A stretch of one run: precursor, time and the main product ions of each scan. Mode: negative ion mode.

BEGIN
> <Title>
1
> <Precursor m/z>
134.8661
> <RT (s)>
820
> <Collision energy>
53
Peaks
54.9051 <5>;
75.0090 <26>;
87.0011 <6>;
134.8668 <100>
END

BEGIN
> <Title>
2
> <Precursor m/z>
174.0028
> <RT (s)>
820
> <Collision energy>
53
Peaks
61.9883 <100>;
66.9342 <3>;
89.0252 <7>;
91.9728 <11>;
93.9935 <4>;
94.8664 <4>;
97.9373 <4>;
131.0836 <4>;
132.0626 <4>;
156.0787 <4>
END

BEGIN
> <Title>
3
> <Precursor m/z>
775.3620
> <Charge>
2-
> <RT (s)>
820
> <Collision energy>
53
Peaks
131.0836 <15>;
139.6914 <10>;
143.4091 <12>;
159.6222 <11>;
176.6201 <13>;
253.0280 <13>;
555.9404 <17>;
599.8034 <15>;
644.8730 <17>;
775.3545 <100>;
805.8757 <21>;
1364.4308 <23>
END

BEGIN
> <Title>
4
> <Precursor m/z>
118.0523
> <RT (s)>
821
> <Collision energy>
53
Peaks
59.0482 <52>;
67.0194 <54>;
72.0054 <59>;
72.0094 <65>;
74.0249 <100>;
85.9782 <60>
END

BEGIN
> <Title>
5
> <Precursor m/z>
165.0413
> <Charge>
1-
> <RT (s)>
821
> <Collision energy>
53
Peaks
50.8989 <30>;
56.4292 <35>;
56.7035 <30>;
65.1352 <37>;
75.0090 <100>;
125.3577 <38>;
126.5346 <38>;
165.0405 <51>
END

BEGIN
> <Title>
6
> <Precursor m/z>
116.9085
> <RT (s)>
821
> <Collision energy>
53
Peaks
51.6350 <56>;
53.6452 <49>;
57.2087 <50>;
61.8354 <49>;
77.8065 <46>;
99.9267 <100>
END

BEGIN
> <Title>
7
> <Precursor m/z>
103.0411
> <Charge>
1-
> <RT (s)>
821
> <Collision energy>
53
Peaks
69.4299 <51>;
74.0248 <100>
END

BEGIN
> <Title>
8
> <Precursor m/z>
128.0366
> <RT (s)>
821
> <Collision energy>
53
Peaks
51.3038 <21>;
55.5954 <22>;
73.0416 <24>;
78.6305 <27>;
91.9759 <100>;
128.0364 <90>
END

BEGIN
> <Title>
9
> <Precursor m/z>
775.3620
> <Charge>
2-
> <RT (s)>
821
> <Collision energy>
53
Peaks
144.6250 <55>;
198.4773 <65>;
206.9424 <63>;
236.6524 <63>;
331.6476 <65>;
496.3030 <100>;
769.6808 <86>;
1178.9912 <90>
END

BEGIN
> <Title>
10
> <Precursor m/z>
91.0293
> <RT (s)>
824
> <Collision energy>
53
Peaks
64.9114 <29>;
76.9350 <30>;
91.0294 <100>
END

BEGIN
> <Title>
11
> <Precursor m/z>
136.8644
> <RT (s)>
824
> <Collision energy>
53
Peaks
57.9767 <16>;
93.0356 <66>;
121.9586 <18>;
136.8643 <100>
END

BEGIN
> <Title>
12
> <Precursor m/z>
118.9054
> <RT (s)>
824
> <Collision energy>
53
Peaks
50.7438 <57>;
51.2587 <72>;
62.7154 <67>;
65.0142 <69>;
65.2776 <62>;
87.6504 <62>;
90.8772 <100>;
101.3570 <77>
END

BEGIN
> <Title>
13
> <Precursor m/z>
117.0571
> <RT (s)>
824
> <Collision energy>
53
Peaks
67.6469 <33>;
73.0300 <49>;
99.9269 <100>
END

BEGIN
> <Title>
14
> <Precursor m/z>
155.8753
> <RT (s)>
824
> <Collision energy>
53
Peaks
57.9755 <100>;
62.3505 <16>;
69.4840 <19>;
77.8185 <22>;
155.8750 <30>
END

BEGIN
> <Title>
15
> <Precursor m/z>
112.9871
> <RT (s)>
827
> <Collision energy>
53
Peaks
50.1655 <13>;
53.7684 <9>;
55.2288 <10>;
60.8115 <10>;
68.3457 <12>;
68.9958 <100>;
82.5598 <10>;
84.4690 <12>;
90.7340 <13>;
100.6418 <12>
END

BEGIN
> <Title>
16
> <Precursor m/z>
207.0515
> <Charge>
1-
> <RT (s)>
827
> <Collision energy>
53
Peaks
55.8263 <49>;
61.2535 <48>;
73.0293 <47>;
81.4662 <57>;
83.2359 <64>;
91.9734 <62>;
102.6991 <56>;
104.1917 <52>;
161.0470 <100>
END

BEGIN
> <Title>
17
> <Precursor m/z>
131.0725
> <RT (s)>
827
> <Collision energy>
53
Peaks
58.2693 <53>;
61.7262 <64>;
89.3202 <65>;
103.3979 <67>;
106.6306 <73>;
131.0726 <100>
END

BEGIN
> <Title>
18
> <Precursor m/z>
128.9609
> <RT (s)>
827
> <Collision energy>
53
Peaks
66.5557 <84>;
69.4367 <78>;
71.2171 <86>;
73.1687 <78>;
74.2533 <84>;
84.9436 <100>
END

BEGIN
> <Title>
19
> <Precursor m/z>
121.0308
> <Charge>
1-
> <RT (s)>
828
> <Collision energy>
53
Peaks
50.4939 <42>;
53.6047 <43>;
58.5025 <39>;
91.9713 <56>;
91.9767 <100>;
94.0310 <39>
END

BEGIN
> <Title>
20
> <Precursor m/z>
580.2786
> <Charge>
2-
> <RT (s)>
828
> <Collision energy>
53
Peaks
91.9752 <100>;
157.3872 <33>;
362.2511 <29>;
431.7248 <32>;
473.2729 <41>;
545.1482 <31>;
783.8864 <33>
END

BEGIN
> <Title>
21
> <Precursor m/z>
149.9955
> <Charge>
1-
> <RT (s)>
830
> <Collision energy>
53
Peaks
58.0478 <74>;
63.7503 <72>;
79.2686 <70>;
89.7766 <59>;
149.9960 <100>
END

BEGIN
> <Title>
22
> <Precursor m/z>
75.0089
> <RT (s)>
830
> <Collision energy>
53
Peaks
52.2365 <9>;
56.8308 <9>;
60.8160 <9>;
75.0089 <100>
END

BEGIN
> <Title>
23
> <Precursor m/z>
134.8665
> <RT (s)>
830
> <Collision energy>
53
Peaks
75.0090 <54>;
84.9204 <10>;
134.8668 <100>
END

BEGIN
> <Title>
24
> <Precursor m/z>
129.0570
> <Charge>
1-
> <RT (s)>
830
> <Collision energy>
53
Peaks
54.4616 <50>;
65.8634 <55>;
84.9436 <92>;
91.9756 <100>
END

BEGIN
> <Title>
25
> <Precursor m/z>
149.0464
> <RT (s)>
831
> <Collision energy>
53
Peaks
57.7927 <69>;
61.5243 <66>;
85.8496 <76>;
89.0253 <100>;
91.9741 <93>;
129.1813 <68>;
135.5082 <76>;
141.4663 <86>;
142.2548 <64>
END

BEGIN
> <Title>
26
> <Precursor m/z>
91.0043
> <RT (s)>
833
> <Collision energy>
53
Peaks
52.9605 <82>;
54.8744 <77>;
54.9200 <81>;
58.8599 <88>;
70.8399 <87>;
78.6609 <100>
END

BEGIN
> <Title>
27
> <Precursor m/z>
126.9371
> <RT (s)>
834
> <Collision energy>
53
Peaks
50.6850 <70>;
63.0328 <84>;
70.7683 <93>;
82.9468 <100>
END

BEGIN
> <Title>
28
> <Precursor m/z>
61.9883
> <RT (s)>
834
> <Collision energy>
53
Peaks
51.9102 <1>;
58.3363 <1>;
61.9883 <100>
END

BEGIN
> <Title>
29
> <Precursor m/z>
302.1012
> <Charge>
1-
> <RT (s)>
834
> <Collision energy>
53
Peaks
73.9340 <25>;
78.9594 <100>;
80.9635 <39>;
91.9758 <46>;
106.0573 <25>;
244.0847 <30>
END

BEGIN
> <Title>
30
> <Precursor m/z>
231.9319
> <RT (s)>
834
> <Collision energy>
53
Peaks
52.1352 <81>;
56.4196 <75>;
69.2789 <82>;
72.8804 <81>;
74.5194 <94>;
108.2280 <83>;
130.0957 <100>;
152.4570 <87>
END

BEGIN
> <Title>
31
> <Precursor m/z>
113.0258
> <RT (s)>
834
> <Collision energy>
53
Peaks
62.5984 <20>;
68.9958 <100>;
73.6488 <24>;
78.2446 <25>;
85.0298 <33>
END

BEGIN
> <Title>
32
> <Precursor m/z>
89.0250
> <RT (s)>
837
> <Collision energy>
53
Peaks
71.0139 <3>;
87.0093 <2>;
89.0251 <100>
END

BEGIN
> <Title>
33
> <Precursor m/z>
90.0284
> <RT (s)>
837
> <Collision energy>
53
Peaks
53.7526 <4>;
64.3015 <4>;
80.3138 <3>;
87.0173 <3>;
90.0283 <100>
END

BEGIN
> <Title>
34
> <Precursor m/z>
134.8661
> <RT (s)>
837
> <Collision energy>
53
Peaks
72.9932 <17>;
75.0090 <76>;
89.0248 <25>;
114.0725 <17>;
134.8669 <100>
END

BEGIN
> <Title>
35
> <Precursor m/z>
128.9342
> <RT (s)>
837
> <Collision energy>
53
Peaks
62.8688 <28>;
65.1143 <30>;
73.5985 <30>;
84.9437 <47>;
91.9733 <100>;
91.9786 <35>
END

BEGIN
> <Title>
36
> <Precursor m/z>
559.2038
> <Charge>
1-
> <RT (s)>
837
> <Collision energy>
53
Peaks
54.9850 <27>;
62.9337 <23>;
78.9594 <100>;
176.9435 <32>;
229.8695 <30>
END

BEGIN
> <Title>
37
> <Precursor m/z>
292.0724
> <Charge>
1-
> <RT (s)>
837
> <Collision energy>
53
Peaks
56.9172 <21>;
58.0221 <22>;
78.9596 <100>;
208.1828 <28>;
209.2606 <28>;
242.0820 <32>
END

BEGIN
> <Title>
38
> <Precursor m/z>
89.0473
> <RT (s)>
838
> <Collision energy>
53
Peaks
71.0139 <100>;
72.9932 <19>;
87.0093 <59>
END

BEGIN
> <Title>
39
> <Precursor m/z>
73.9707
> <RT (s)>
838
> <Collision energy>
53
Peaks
52.9587 <100>;
53.8533 <79>;
66.2788 <94>
END

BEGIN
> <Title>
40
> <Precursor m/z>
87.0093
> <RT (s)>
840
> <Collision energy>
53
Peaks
63.7639 <17>;
87.0093 <100>
END

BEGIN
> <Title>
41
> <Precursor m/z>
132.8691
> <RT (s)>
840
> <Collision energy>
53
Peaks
59.0848 <13>;
71.0140 <27>;
115.0057 <22>;
132.8696 <100>
END

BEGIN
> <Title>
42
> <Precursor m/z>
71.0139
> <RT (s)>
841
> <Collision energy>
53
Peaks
62.8283 <31>;
71.0138 <100>
END

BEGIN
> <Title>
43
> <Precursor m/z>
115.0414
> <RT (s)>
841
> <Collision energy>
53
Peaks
50.7504 <74>;
53.1023 <73>;
65.5716 <84>;
67.6789 <82>;
67.9596 <78>;
68.7675 <82>;
69.4997 <78>;
71.3249 <86>;
72.2006 <79>;
82.7287 <100>;
86.3605 <91>;
107.2775 <97>
END

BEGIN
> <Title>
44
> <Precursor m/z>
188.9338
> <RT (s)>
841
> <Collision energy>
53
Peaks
50.3170 <58>;
91.9732 <100>;
110.5145 <67>;
111.0821 <70>;
114.5277 <73>;
167.9967 <79>
END

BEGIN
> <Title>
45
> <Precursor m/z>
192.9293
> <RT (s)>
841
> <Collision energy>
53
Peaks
88.1540 <100>;
97.1154 <93>;
139.4860 <93>
END

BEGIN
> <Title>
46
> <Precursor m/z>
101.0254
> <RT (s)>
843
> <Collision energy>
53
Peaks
58.9001 <33>;
59.0139 <62>;
71.0144 <36>;
73.0297 <100>;
101.0258 <47>
END

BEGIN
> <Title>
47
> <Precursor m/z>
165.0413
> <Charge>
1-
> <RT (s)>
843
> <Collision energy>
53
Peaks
52.2508 <30>;
54.2047 <26>;
59.9574 <31>;
61.6128 <34>;
75.0089 <100>;
120.7128 <32>;
165.0417 <53>
END

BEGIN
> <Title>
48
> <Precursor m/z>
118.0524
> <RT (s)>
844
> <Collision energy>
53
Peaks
51.8009 <24>;
67.7989 <28>;
72.0090 <45>;
74.0249 <100>;
77.1994 <28>;
81.3540 <32>;
88.8240 <26>;
94.1208 <32>;
97.5234 <29>
END

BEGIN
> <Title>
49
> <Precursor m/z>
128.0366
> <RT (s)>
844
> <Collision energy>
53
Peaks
74.0343 <43>;
75.9123 <42>;
91.9760 <45>;
128.0364 <100>
END

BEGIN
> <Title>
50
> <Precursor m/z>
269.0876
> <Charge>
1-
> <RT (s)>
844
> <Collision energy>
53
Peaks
72.3860 <44>;
74.5558 <50>;
77.6237 <49>;
89.0253 <100>;
97.2680 <46>;
98.9199 <52>;
104.5000 <51>;
145.5534 <57>;
187.2681 <51>;
226.5047 <52>;
227.8708 <58>;
239.5936 <48>
END

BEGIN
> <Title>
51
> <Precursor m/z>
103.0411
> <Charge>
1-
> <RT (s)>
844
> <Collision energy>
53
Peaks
51.9998 <82>;
54.1000 <100>;
60.1129 <91>;
61.2321 <88>;
68.0938 <89>
END

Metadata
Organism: Rattus norvegicus
Instrument: Thermo Q Exactive Orbitrap
Sample: treatment: vehicle (saline); health: chronic social isolation (depression model); material: serum; time: 3 weeks treatment; group: Chronic social isolation
Data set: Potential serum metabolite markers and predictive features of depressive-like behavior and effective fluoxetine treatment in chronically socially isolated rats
